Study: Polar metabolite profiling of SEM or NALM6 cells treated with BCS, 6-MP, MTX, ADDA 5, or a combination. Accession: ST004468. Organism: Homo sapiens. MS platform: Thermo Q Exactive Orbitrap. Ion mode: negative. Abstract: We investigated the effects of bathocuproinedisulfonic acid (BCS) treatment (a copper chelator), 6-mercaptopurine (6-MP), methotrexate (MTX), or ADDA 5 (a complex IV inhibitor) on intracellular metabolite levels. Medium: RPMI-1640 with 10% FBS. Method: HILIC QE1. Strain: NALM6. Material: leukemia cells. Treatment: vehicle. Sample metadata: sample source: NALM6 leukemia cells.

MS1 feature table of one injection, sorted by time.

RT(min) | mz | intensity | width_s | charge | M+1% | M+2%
12.03 | 101.025 | 6.6e5 | 10 | - | - | -
12.03 | 87.009 | 4.3e5 | 7 | - | - | -
12.06 | 306.986 | 5.9e6 | 3 | 1 | 11 | 9
12.06 | 175.025 | 3.4e6 | 8 | 1 | 7 | 8
12.06 | 169.992 | 3.1e6 | 8 | - | - | -
12.06 | 335.017 | 2.9e6 | 3 | 1 | 15 | 9
12.06 | 138.020 | 2.4e6 | 8 | - | - | -
12.06 | 216.015 | 1.9e6 | 8 | - | - | -
12.06 | 172.025 | 1.8e6 | 8 | - | - | -
12.06 | 191.020 | 1.6e6 | 8 | - | - | -
12.06 | 458.903 | 1.6e6 | 4 | 1 | 13 | 49
12.06 | 257.982 | 1.4e6 | 3 | 1 | 16 | 8
12.06 | 165.041 | 1.1e6 | 8 | - | - | -
12.06 | 364.991 | 1.0e6 | 3 | 1 | 18 | 36
12.06 | 138.986 | 8.4e5 | 8 | - | - | -
12.06 | 304.996 | 7.9e5 | 3 | - | - | -
12.06 | 169.014 | 7.6e5 | 8 | - | - | -
12.06 | 123.009 | 7.5e5 | 8 | - | - | -
12.06 | 335.063 | 6.8e5 | 3 | - | - | -
12.06 | 366.971 | 6.5e5 | 3 | 1 | 15 | -
12.06 | 382.966 | 6.3e5 | 4 | - | - | -
12.06 | 474.898 | 6.1e5 | 4 | 1 | 16 | 53
12.06 | 259.985 | 6.1e5 | 3 | - | - | -
12.06 | 516.966 | 5.8e5 | 4 | 1 | 17 | -
12.06 | 426.938 | 5.6e5 | 4 | 1 | 23 | 14
12.06 | 517.998 | 5.5e5 | 4 | 1 | 16 | -
12.06 | 185.987 | 5.4e5 | 8 | - | - | -
12.06 | 229.977 | 5.4e5 | 3 | - | - | -
12.06 | 410.961 | 5.3e5 | 4 | 1 | 12 | -
12.06 | 229.959 | 5.2e5 | 4 | - | - | -
12.06 | 110.991 | 5.2e5 | 10 | - | - | -
12.06 | 293.176 | 4.9e5 | 3 | 1 | 12 | -
12.06 | 276.988 | 4.9e5 | 4 | - | - | -
12.06 | 319.031 | 4.8e5 | 4 | - | - | -
12.06 | 255.233 | 4.8e5 | 3 | - | - | -
12.06 | 383.986 | 4.5e5 | 4 | - | - | -
12.06 | 152.989 | 4.5e5 | 8 | - | - | -
12.06 | 137.025 | 4.4e5 | 8 | - | - | -
12.06 | 125.995 | 4.3e5 | 8 | - | - | -
12.06 | 256.956 | 4.2e5 | 4 | - | - | -
12.06 | 388.945 | 4.0e5 | 4 | - | - | -
12.06 | 373.948 | 3.9e5 | 4 | - | - | -
12.06 | 481.978 | 3.9e5 | 4 | 1 | 15 | -
12.08 | 172.958 | 6.8e5 | 8 | - | - | -
12.08 | 315.995 | 5.4e5 | 5 | 1 | 15 | -
12.08 | 170.010 | 3.9e5 | 10 | - | - | -
12.11 | 306.986 | 3.7e6 | 3 | 1 | 10 | 8
12.11 | 335.017 | 2.4e6 | 3 | 1 | 13 | 9
12.11 | 458.903 | 7.9e5 | 3 | 1 | 17 | 52
12.11 | 361.042 | 7.6e5 | 3 | - | - | -
12.11 | 366.971 | 6.2e5 | 3 | 1 | 12 | 14
12.11 | 335.063 | 5.8e5 | 3 | 1 | 9 | -
12.11 | 364.991 | 5.3e5 | 8 | - | - | -
12.11 | 255.233 | 5.2e5 | 3 | - | - | -
12.11 | 426.938 | 4.8e5 | 3 | - | - | -
12.11 | 517.998 | 4.7e5 | 4 | 1 | 23 | -
12.11 | 516.967 | 4.5e5 | 4 | 1 | 37 | -
12.11 | 382.966 | 4.3e5 | 4 | - | - | -
12.11 | 256.956 | 4.3e5 | 3 | - | - | -
12.11 | 293.176 | 4.2e5 | 3 | - | - | -
12.11 | 248.973 | 4.1e5 | 4 | - | - | -
12.11 | 474.898 | 4.0e5 | 4 | 1 | 13 | -
12.16 | 257.982 | 1.1e6 | 7 | - | - | -
12.16 | 304.996 | 9.0e5 | 5 | - | - | -
12.16 | 423.023 | 5.4e5 | 5 | - | - | -
12.22 | 128.035 | 4.4e6 | 8 | 1 | 5 | -
12.22 | 94.981 | 3.6e6 | 8 | - | - | -
12.22 | 213.982 | 3.4e6 | 8 | 1 | 7 | 5
12.22 | 135.030 | 3.3e6 | 8 | - | - | -
12.22 | 147.030 | 2.8e6 | 8 | - | - | -
12.22 | 129.019 | 2.7e6 | 8 | - | - | -
12.22 | 106.996 | 2.7e6 | 8 | 1 | 6 | 4
12.22 | 88.988 | 1.9e6 | 10 | - | - | -
12.22 | 105.019 | 1.9e6 | 8 | - | - | -
12.22 | 127.004 | 1.6e6 | 8 | 1 | 6 | -
12.22 | 145.014 | 1.5e6 | 8 | 1 | 6 | -
12.22 | 123.999 | 1.4e6 | 8 | - | - | -
12.22 | 182.010 | 1.4e6 | 8 | - | - | -
12.22 | 216.015 | 1.2e6 | 7 | 1 | 8 | -
12.22 | 115.004 | 1.1e6 | 8 | - | - | -
12.22 | 335.017 | 9.6e5 | 9 | - | - | -
12.22 | 99.009 | 8.5e5 | 8 | - | - | -
12.22 | 110.025 | 7.7e5 | 8 | - | - | -
12.22 | 88.004 | 6.8e5 | 8 | - | - | -
12.22 | 136.040 | 6.8e5 | 8 | - | - | -
12.22 | 87.009 | 6.5e5 | 8 | - | - | -
12.22 | 89.025 | 6.2e5 | 8 | - | - | -
12.22 | 129.031 | 6.0e5 | 8 | - | - | -
12.22 | 172.025 | 5.8e5 | 7 | - | - | -
12.22 | 103.004 | 5.3e5 | 5 | - | - | -
12.22 | 255.233 | 4.4e5 | 8 | 1 | 19 | -
12.22 | 126.020 | 4.2e5 | 8 | - | - | -
12.22 | 96.970 | 3.9e5 | 8 | - | - | -
12.25 | 154.015 | 6.0e6 | 8 | 1 | 6 | 1
12.25 | 175.025 | 2.4e6 | 8 | 1 | 6 | -
12.25 | 166.015 | 5.5e5 | 7 | - | - | -
12.25 | 80.965 | 5.3e5 | 8 | - | - | -
12.25 | 122.025 | 4.8e5 | 8 | - | - | -
12.25 | 134.047 | 4.2e5 | 8 | - | - | -
12.25 | 141.019 | 4.0e5 | 7 | - | - | -
12.27 | 361.042 | 2.1e6 | 7 | - | - | -
12.27 | 521.984 | 5.9e5 | 7 | - | - | -
12.27 | 337.042 | 4.4e5 | 7 | - | - | -
12.27 | 366.971 | 4.4e5 | 8 | - | - | -
12.32 | 304.996 | 4.9e5 | 4 | - | - | -
12.36 | 361.042 | 2.4e6 | 3 | 1 | 13 | -
12.36 | 306.986 | 1.2e6 | 4 | - | - | -
12.36 | 335.017 | 9.3e5 | 4 | - | - | -
12.36 | 315.995 | 8.8e5 | 4 | - | - | -
12.36 | 337.042 | 5.9e5 | 4 | 1 | 10 | -
12.36 | 521.984 | 5.8e5 | 4 | 1 | 12 | 1
12.36 | 155.000 | 5.3e5 | 7 | - | - | -
12.36 | 103.004 | 4.9e5 | 7 | - | - | -
12.41 | 315.995 | 1.3e6 | 3 | 1 | 12 | -
12.41 | 361.042 | 1.2e6 | 8 | - | - | -
12.44 | 394.966 | 4.5e6 | 8 | 1 | 15 | -
12.44 | 366.971 | 4.7e5 | 3 | - | - | -
12.47 | 315.995 | 9.5e5 | 4 | - | - | -
12.47 | 335.017 | 5.6e5 | 8 | - | - | -
12.55 | 394.966 | 5.9e6 | 3 | 1 | 16 | 8
12.55 | 189.004 | 5.1e6 | 5 | - | - | -
12.55 | 347.026 | 1.6e6 | 4 | 1 | 10 | -
12.55 | 306.986 | 1.3e6 | 3 | 1 | 14 | 6
12.55 | 169.992 | 1.0e6 | 15 | - | - | -
12.55 | 335.017 | 9.0e5 | 3 | - | - | -
12.55 | 361.042 | 7.0e5 | 3 | - | - | -
12.55 | 123.999 | 5.8e5 | 5 | - | - | -
12.55 | 229.977 | 4.2e5 | 3 | 1 | 9 | -
12.63 | 116.983 | 4.5e6 | 7 | - | - | -
12.63 | 128.035 | 3.1e6 | 15 | 1 | 5 | -
12.63 | 187.966 | 2.4e6 | 7 | - | - | -
12.63 | 136.041 | 5.2e5 | 12 | - | - | -
12.66 | 147.030 | 2.8e6 | 8 | - | - | -
12.66 | 129.019 | 2.6e6 | 8 | - | - | -
12.66 | 135.030 | 2.5e6 | 10 | 1 | 4 | 9
12.66 | 199.008 | 2.5e6 | 8 | - | - | -
12.66 | 145.014 | 1.9e6 | 8 | - | - | -
12.66 | 105.019 | 1.5e6 | 10 | - | - | -
12.66 | 111.009 | 1.3e6 | 7 | - | - | -
12.66 | 166.015 | 6.2e5 | 7 | - | - | -
12.71 | 394.966 | 7.3e6 | 3 | 1 | 15 | 8
12.71 | 213.982 | 5.3e6 | 8 | 1 | 7 | 5
12.71 | 175.025 | 3.8e6 | 10 | 1 | 7 | -
12.71 | 127.004 | 2.0e6 | 10 | - | - | -
12.71 | 306.986 | 1.2e6 | 3 | 1 | 10 | 9
12.71 | 335.017 | 1.2e6 | 3 | 1 | 16 | -
12.71 | 182.010 | 1.1e6 | 15 | 1 | 12 | -
12.71 | 106.996 | 1.1e6 | 10 | - | - | -
12.71 | 138.020 | 1.0e6 | 15 | - | - | -
12.71 | 361.042 | 8.6e5 | 3 | 1 | 13 | -
12.71 | 115.004 | 8.1e5 | 10 | - | - | -
12.71 | 172.958 | 6.9e5 | 12 | - | - | -
12.71 | 229.977 | 5.9e5 | 3 | 1 | 8 | 4
12.71 | 122.025 | 5.1e5 | 12 | - | - | -
12.71 | 124.017 | 4.3e5 | 7 | - | - | -
12.71 | 185.987 | 4.1e5 | 8 | - | - | -
12.71 | 155.000 | 3.9e5 | 8 | - | - | -
12.85 | 127.004 | 1.7e6 | 8 | - | - | -
12.85 | 306.986 | 1.1e6 | 3 | - | - | -
12.85 | 335.017 | 9.0e5 | 3 | - | - | -
12.85 | 395.969 | 7.6e5 | 3 | - | - | -
12.85 | 396.961 | 4.4e5 | 3 | - | - | -
12.85 | 337.042 | 4.1e5 | 4 | 1 | 13 | 4
12.96 | 127.004 | 1.9e6 | 8 | - | - | -
12.96 | 306.986 | 1.4e6 | 3 | 1 | 13 | -
12.96 | 366.971 | 4.0e5 | 3 | 1 | 19 | 11
13.04 | 175.025 | 3.1e6 | 10 | - | - | -
13.04 | 145.014 | 2.0e6 | 10 | 1 | 4 | -
13.04 | 138.020 | 1.5e6 | 7 | 1 | 6 | -
13.04 | 306.986 | 1.4e6 | 3 | 1 | 11 | 9
13.04 | 335.017 | 1.3e6 | 3 | 1 | 14 | 8
13.04 | 106.996 | 1.1e6 | 15 | 1 | 4 | -
13.04 | 289.021 | 8.3e5 | 3 | 1 | 11 | -
13.04 | 123.999 | 6.9e5 | 15 | - | - | -
13.04 | 229.977 | 6.8e5 | 4 | - | - | -
13.04 | 366.971 | 4.6e5 | 4 | - | - | -
13.04 | 124.017 | 4.5e5 | 8 | - | - | -
13.04 | 257.982 | 4.1e5 | 3 | 1 | 12 | 27
13.04 | 155.000 | 4.0e5 | 10 | - | - | -
13.12 | 289.021 | 2.8e6 | 2 | - | - | -
13.12 | 127.004 | 1.7e6 | 5 | - | - | -
13.12 | 306.986 | 1.4e6 | 3 | 1 | 13 | 9
13.12 | 335.017 | 1.4e6 | 3 | - | - | -
13.12 | 110.025 | 8.2e5 | 12 | - | - | -
13.12 | 229.977 | 7.6e5 | 3 | - | - | -
13.12 | 366.971 | 4.5e5 | 3 | - | - | -
13.12 | 337.042 | 4.3e5 | 10 | - | - | -
13.12 | 240.052 | 4.0e5 | 3 | - | - | -
13.21 | 147.030 | 3.0e6 | 13 | 1 | 5 | -
13.21 | 129.019 | 2.6e6 | 13 | 1 | 5 | -
13.21 | 105.019 | 1.8e6 | 13 | 1 | 3 | -
13.21 | 88.988 | 1.7e6 | 12 | - | - | -
13.21 | 111.009 | 1.4e6 | 10 | 1 | 6 | -
13.21 | 101.025 | 1.2e6 | 10 | - | - | -
13.21 | 115.004 | 1.1e6 | 13 | - | - | -
13.21 | 191.020 | 9.2e5 | 7 | - | - | -
13.21 | 75.009 | 8.4e5 | 10 | - | - | -
13.21 | 80.965 | 8.1e5 | 10 | - | - | -
13.21 | 88.004 | 8.0e5 | 12 | - | - | -
13.21 | 89.025 | 7.8e5 | 7 | - | - | -
